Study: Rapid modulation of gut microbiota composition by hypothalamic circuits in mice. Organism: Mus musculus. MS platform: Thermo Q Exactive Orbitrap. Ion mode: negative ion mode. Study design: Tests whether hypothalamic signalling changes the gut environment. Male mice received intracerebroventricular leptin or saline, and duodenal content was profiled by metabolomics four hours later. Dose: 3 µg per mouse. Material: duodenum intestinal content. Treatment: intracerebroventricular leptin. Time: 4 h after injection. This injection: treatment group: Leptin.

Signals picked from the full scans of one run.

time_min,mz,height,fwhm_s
2.54,178.052,3.8e4,26
2.59,554.316,8.2e5,13
2.59,133.015,8.1e5,16
2.59,401.204,7.9e5,16
2.59,771.520,7.8e5,13
2.59,165.024,7.2e5,13
2.59,251.060,4.9e5,13
2.59,273.038,4.9e5,10
2.59,224.042,4.8e5,10
2.59,150.981,4.6e5,26
2.59,245.984,4.2e5,16
2.59,169.052,4.2e5,55
2.59,538.320,4.1e5,20
2.59,427.197,4.0e5,13
2.59,128.019,3.8e5,13
2.59,83.026,3.7e5,55
2.59,84.010,3.6e5,16
2.59,529.283,3.5e5,13
2.59,492.242,3.0e5,13
2.59,142.052,2.9e5,13
2.59,181.019,2.8e5,13
2.59,105.020,2.6e5,13
2.59,368.117,2.4e5,13
2.59,177.024,2.4e5,26
2.59,437.181,2.3e5,13
2.59,296.982,2.3e5,23
2.59,265.148,2.3e5,13
2.59,306.138,2.2e5,10
2.59,82.947,2.2e5,16
2.59,259.022,2.1e5,13
2.59,386.165,2.1e5,20
2.59,271.004,2.0e5,16
2.59,247.119,2.0e5,16
2.59,441.213,2.0e5,13
2.59,221.031,1.8e5,23
2.59,152.979,1.8e5,20
2.59,113.026,1.6e5,16
2.59,102.021,1.5e5,16
2.59,311.169,1.5e5,16
2.59,155.000,1.5e5,23
2.59,84.944,1.5e5,23
2.59,118.905,1.5e5,36
2.59,304.122,1.4e5,10
2.59,348.148,1.3e5,10
2.59,72.993,1.2e5,26
2.59,284.027,1.2e5,20
2.59,116.930,1.1e5,36
2.59,464.200,1.1e5,26
2.59,332.117,1.1e5,29
2.59,174.024,1.0e5,26
2.59,344.183,1.0e5,23
2.59,163.041,9.9e4,16
2.59,429.235,9.9e4,16
2.59,432.206,9.7e4,26
2.59,607.348,8.0e4,13
2.59,69.009,8.0e4,39
2.59,172.008,7.1e4,32
2.59,138.972,6.9e4,29
2.59,208.055,6.9e4,33
2.59,177.041,6.8e4,68
2.59,92.975,6.2e4,75
2.59,137.976,5.9e4,39
2.59,160.898,5.5e4,49
2.59,140.000,5.3e4,26
2.59,88.004,4.7e4,52
2.64,190.019,8.0e5,13
2.64,352.122,6.8e5,13
2.64,179.003,6.6e5,23
2.64,130.931,5.7e5,16
2.64,390.159,4.7e5,13
2.64,246.992,4.1e5,13
2.64,369.214,4.0e5,16
2.64,193.051,4.0e5,10
2.64,510.289,3.9e5,13
2.64,647.345,3.8e5,13
2.64,225.046,3.7e5,10
2.64,202.073,3.6e5,13
2.64,362.164,3.2e5,19
2.64,110.977,2.8e5,13
2.64,231.932,2.7e5,49
2.64,237.044,2.4e5,13
2.64,137.047,2.3e5,10
2.64,244.029,2.2e5,16
2.64,274.086,2.2e5,20
2.64,235.065,2.0e5,20
2.64,471.242,1.7e5,13
2.64,139.005,1.6e5,16
2.64,136.993,1.5e5,23
2.64,137.037,1.4e5,23
2.64,205.072,1.4e5,16
2.64,183.005,1.3e5,23
2.64,114.021,1.2e5,16
2.64,316.151,1.1e5,16
2.64,267.027,1.1e5,26
2.64,206.997,1.0e5,29
2.64,346.133,9.6e4,13
2.64,609.366,9.5e4,23
2.64,203.057,9.2e4,26
2.64,391.270,9.0e4,42
2.64,156.006,8.2e4,68
